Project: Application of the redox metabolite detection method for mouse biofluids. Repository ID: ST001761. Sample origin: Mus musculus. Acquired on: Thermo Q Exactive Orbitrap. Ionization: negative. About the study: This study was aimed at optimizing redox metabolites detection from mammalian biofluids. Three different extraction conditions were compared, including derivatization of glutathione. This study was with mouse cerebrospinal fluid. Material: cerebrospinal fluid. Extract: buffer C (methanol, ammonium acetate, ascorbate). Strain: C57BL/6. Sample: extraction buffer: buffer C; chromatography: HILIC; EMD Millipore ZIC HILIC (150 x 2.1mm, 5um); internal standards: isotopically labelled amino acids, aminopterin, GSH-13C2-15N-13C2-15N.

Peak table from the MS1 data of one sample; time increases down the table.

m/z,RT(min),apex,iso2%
413.834,20.28,2.0e4,-
538.780,20.31,4.7e4,-
282.903,20.31,3.9e4,-
93.019,20.31,2.4e4,-
424.829,20.33,3.0e4,-
594.748,20.33,2.7e4,-
366.845,20.33,1.4e5,-
87.045,20.33,1.1e5,-
432.816,20.33,1.1e5,-
472.809,20.33,5.8e4,-
554.755,20.33,4.0e4,-
660.720,20.33,2.4e4,-
178.934,20.36,7.3e4,-
410.825,20.36,2.8e4,-
169.098,20.36,2.4e4,-
129.019,20.38,1.4e5,-
488.782,20.38,3.5e4,-
173.958,20.38,2.4e4,-
135.030,20.41,2.3e5,-
147.030,20.41,1.3e5,-
139.976,20.41,3.2e4,-
190.036,20.41,2.8e4,-
155.072,20.41,2.0e4,-
570.729,20.43,2.5e4,-
72.970,20.43,1.8e5,-
326.852,20.43,1.4e5,-
76.970,20.43,1.4e5,-
448.790,20.43,7.4e4,-
328.850,20.43,2.7e4,-
294.904,20.46,2.4e5,-
312.914,20.46,2.1e5,-
138.942,20.46,1.9e5,-
440.861,20.46,1.0e5,-
156.952,20.46,1.0e5,-
268.924,20.46,8.6e4,-
200.942,20.46,7.5e4,-
456.835,20.46,7.2e4,-
182.931,20.46,6.2e4,-
522.806,20.46,4.7e4,-
127.999,20.46,2.8e4,-
